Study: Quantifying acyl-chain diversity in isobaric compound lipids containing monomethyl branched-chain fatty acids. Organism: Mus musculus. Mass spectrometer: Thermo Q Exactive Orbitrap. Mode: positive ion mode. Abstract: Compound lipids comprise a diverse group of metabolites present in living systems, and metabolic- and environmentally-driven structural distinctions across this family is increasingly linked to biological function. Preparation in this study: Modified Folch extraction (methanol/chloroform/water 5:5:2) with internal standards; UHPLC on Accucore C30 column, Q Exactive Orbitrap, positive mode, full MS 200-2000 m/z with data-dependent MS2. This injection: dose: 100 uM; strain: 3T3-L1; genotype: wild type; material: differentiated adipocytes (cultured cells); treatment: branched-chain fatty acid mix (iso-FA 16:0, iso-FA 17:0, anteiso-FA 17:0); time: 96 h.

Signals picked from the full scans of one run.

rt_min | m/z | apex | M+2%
18.66 | 764.522 | 3.7e5 | -
18.68 | 1194.817 | 1.1e6 | 37
18.68 | 881.514 | 5.5e5 | 15
18.68 | 859.532 | 4.4e5 | 16
18.68 | 436.329 | 3.4e5 | -
18.68 | 1222.848 | 3.3e5 | 37
18.68 | 1199.773 | 3.0e5 | 42
18.68 | 599.503 | 1.7e6 | 10
18.68 | 575.503 | 5.1e5 | 10
18.68 | 876.558 | 2.8e5 | -
18.69 | 808.507 | 6.3e5 | 14
18.69 | 798.477 | 3.2e5 | -
18.69 | 640.586 | 2.4e5 | -
18.69 | 741.021 | 2.1e5 | -
18.70 | 756.495 | 4.8e5 | 19
18.71 | 825.497 | 2.6e5 | -
18.72 | 850.784 | 1.5e6 | 27
18.72 | 846.753 | 9.6e5 | -
18.72 | 876.800 | 7.9e5 | -
18.72 | 818.722 | 6.1e5 | -
18.72 | 907.530 | 5.6e5 | 17
18.72 | 792.707 | 5.2e5 | -
18.72 | 874.785 | 5.0e5 | -
18.72 | 878.814 | 3.9e5 | -
18.72 | 836.768 | 3.8e5 | -
18.74 | 885.548 | 4.9e5 | 20
18.74 | 902.575 | 4.0e5 | -
18.74 | 929.512 | 2.1e5 | 16
18.77 | 719.568 | 1.7e6 | 12
18.77 | 790.534 | 6.4e5 | 13
18.77 | 750.506 | 5.5e5 | -
18.77 | 741.552 | 4.9e5 | 12
18.78 | 714.507 | 8.9e5 | 12
18.78 | 834.523 | 5.6e5 | 13
18.78 | 687.558 | 4.6e5 | -
18.78 | 782.511 | 4.3e5 | 23
18.78 | 824.494 | 3.6e5 | -
18.78 | 673.542 | 3.1e5 | 16
18.78 | 586.438 | 2.9e5 | -
18.78 | 737.556 | 2.4e5 | -
18.80 | 998.288 | 7.0e5 | 76
18.80 | 715.574 | 7.0e5 | 11
18.80 | 736.488 | 2.3e5 | -
18.81 | 549.487 | 2.7e5 | -
18.82 | 536.165 | 2.1e5 | 33
18.84 | 776.522 | 7.2e5 | -
18.84 | 436.329 | 4.0e5 | -
18.84 | 746.512 | 2.4e5 | 18
18.87 | 726.506 | 3.2e5 | -
18.89 | 708.495 | 4.3e5 | 12
18.90 | 822.753 | 4.9e5 | -
18.90 | 848.770 | 4.2e5 | -
18.90 | 850.784 | 4.2e5 | -
18.90 | 820.738 | 4.1e5 | -
18.90 | 782.470 | 3.5e5 | 14
18.90 | 760.487 | 7.7e5 | 14
18.94 | 764.522 | 1.8e6 | -
18.94 | 708.540 | 5.9e5 | 11
18.94 | 728.519 | 5.3e5 | -
18.94 | 786.505 | 4.6e5 | 12
18.94 | 816.551 | 3.9e5 | 15
18.95 | 794.569 | 1.8e6 | 14
18.95 | 730.538 | 4.2e5 | -
18.98 | 676.490 | 1.1e6 | 8
18.98 | 613.518 | 5.6e5 | 12
18.98 | 698.473 | 2.7e5 | -
18.98 | 895.530 | 2.2e5 | -
18.99 | 828.551 | 1.6e6 | 16
18.99 | 896.536 | 2.7e5 | -
19.02 | 726.507 | 7.4e5 | -
19.02 | 339.289 | 4.9e5 | -
19.02 | 691.574 | 3.9e5 | -
19.02 | 812.494 | 2.8e5 | -
19.04 | 778.535 | 6.4e5 | -
19.04 | 854.565 | 3.9e5 | 17
19.04 | 746.470 | 4.2e5 | -
19.04 | 823.757 | 2.5e5 | -
19.05 | 724.488 | 1.1e6 | -
19.05 | 625.518 | 4.8e5 | -
19.06 | 805.552 | 6.7e5 | -
19.07 | 774.503 | 3.0e5 | -
19.09 | 752.521 | 1.4e6 | -
19.09 | 522.597 | 7.8e5 | 10
19.10 | 884.605 | 4.5e5 | 15
19.10 | 822.753 | 3.9e5 | -
19.10 | 744.495 | 3.0e5 | -
19.10 | 786.540 | 2.5e5 | -
19.10 | 849.772 | 2.3e5 | -
19.10 | 821.741 | 2.2e5 | -
19.11 | 862.624 | 6.9e5 | 18
19.11 | 589.518 | 2.7e5 | -
19.11 | 721.584 | 2.4e5 | -
19.13 | 741.528 | 1.2e6 | 14
19.13 | 790.573 | 8.2e5 | -
19.13 | 1428.124 | 8.1e5 | 27
19.13 | 793.543 | 7.7e5 | -
19.13 | 816.551 | 4.1e5 | 17
19.13 | 1077.342 | 3.3e5 | -
19.13 | 783.516 | 3.2e5 | 31
19.13 | 726.058 | 2.2e5 | -
19.14 | 613.518 | 1.1e6 | 12
19.14 | 1406.142 | 5.9e5 | 41
19.14 | 873.546 | 2.4e5 | -
19.16 | 1457.103 | 9.9e5 | 39
19.16 | 740.044 | 4.4e5 | -
19.16 | 1091.831 | 3.4e5 | -
19.17 | 1105.820 | 2.9e5 | -
19.17 | 1472.089 | 2.3e5 | -
19.18 | 1486.079 | 1.6e6 | 48
19.18 | 770.509 | 1.1e6 | 21
19.18 | 755.037 | 7.3e5 | -
19.18 | 822.522 | 7.2e5 | 20
19.18 | 1120.308 | 5.7e5 | -
19.18 | 570.546 | 4.4e5 | -
19.18 | 1461.138 | 3.9e5 | 28
19.18 | 698.555 | 3.5e5 | -
19.18 | 1486.587 | 2.7e5 | -
19.18 | 716.565 | 2.3e5 | -
19.20 | 702.540 | 3.8e5 | -
19.21 | 752.558 | 4.2e5 | -
19.21 | 1133.318 | 3.2e5 | -
19.21 | 1499.086 | 2.1e5 | -
19.23 | 738.645 | 1.2e6 | -
19.23 | 1512.096 | 9.9e5 | -
19.23 | 753.525 | 7.6e5 | -
19.23 | 848.767 | 4.8e5 | -
19.23 | 820.738 | 4.6e5 | -
19.23 | 822.753 | 3.7e5 | -
19.23 | 1146.321 | 3.1e5 | -
19.23 | 1536.095 | 2.7e5 | -
19.24 | 1540.129 | 1.2e6 | 49
19.24 | 1538.108 | 4.4e5 | -
19.24 | 781.052 | 2.5e5 | -
19.24 | 1496.067 | 2.2e5 | 50
19.24 | 1562.110 | 2.1e5 | 93
19.26 | 734.512 | 8.1e5 | -
19.26 | 766.569 | 3.1e5 | -
19.26 | 1523.085 | 3.1e5 | -
19.26 | 778.573 | 2.4e5 | -
19.26 | 1158.825 | 2.3e5 | -
19.27 | 786.503 | 7.7e5 | -
19.27 | 768.043 | 4.6e5 | -
19.27 | 1544.064 | 2.5e5 | -
19.29 | 830.566 | 1.7e6 | 18
19.29 | 834.599 | 1.2e6 | 17
19.29 | 796.524 | 6.0e5 | 27
19.29 | 848.537 | 4.3e5 | -
19.29 | 714.506 | 3.8e5 | -
19.29 | 792.588 | 3.5e5 | -
19.29 | 820.526 | 2.6e5 | -
19.30 | 548.516 | 2.2e5 | -
19.31 | 751.572 | 9.0e5 | 10
19.31 | 1072.306 | 6.3e5 | 89
19.31 | 812.522 | 4.1e5 | 20
19.31 | 842.565 | 3.0e5 | -
19.32 | 469.328 | 2.7e5 | -
19.33 | 803.542 | 9.2e5 | -
19.34 | 601.518 | 6.4e5 | 13
19.34 | 762.503 | 3.6e5 | -
19.35 | 429.239 | 1.2e6 | -
19.35 | 704.554 | 3.6e5 | -
19.36 | 518.492 | 7.0e5 | -
19.36 | 558.485 | 2.9e5 | -
19.36 | 436.329 | 2.5e5 | -
19.36 | 758.512 | 2.5e5 | -
19.36 | 492.453 | 2.1e5 | -
19.37 | 627.534 | 6.0e5 | -
19.37 | 536.503 | 5.1e5 | -
19.39 | 752.522 | 1.4e6 | -
19.39 | 744.493 | 1.2e6 | -
19.39 | 743.538 | 9.6e5 | -
19.39 | 766.476 | 3.4e5 | -
19.39 | 774.503 | 2.6e5 | -
19.39 | 660.639 | 2.4e5 | -
19.39 | 754.572 | 2.3e5 | -
19.40 | 435.321 | 7.3e5 | -
19.40 | 738.529 | 2.7e5 | -
19.40 | 534.501 | 2.5e5 | -
19.40 | 780.587 | 2.3e5 | -
19.41 | 638.607 | 3.8e5 | -
19.43 | 806.566 | 1.0e6 | -
19.43 | 520.508 | 6.3e5 | -
19.43 | 538.519 | 3.2e5 | -
19.43 | 264.268 | 2.7e5 | -
19.43 | 812.554 | 2.2e5 | -
19.44 | 712.488 | 1.4e6 | 11
19.44 | 739.572 | 4.3e5 | -
19.44 | 734.470 | 3.4e5 | -
19.44 | 1468.121 | 2.9e5 | 36
19.46 | 549.487 | 6.5e5 | -
19.47 | 816.588 | 5.3e5 | -
19.47 | 842.566 | 2.8e5 | -
19.47 | 1430.021 | 2.1e5 | 73
19.49 | 1493.133 | 5.1e5 | -
19.49 | 575.503 | 4.5e5 | -
19.49 | 1458.047 | 2.6e5 | -
19.49 | 1456.034 | 2.4e5 | -
19.49 | 1462.085 | 2.3e5 | 43
19.49 | 760.484 | 2.1e5 | -
19.50 | 710.511 | 1.6e6 | 15
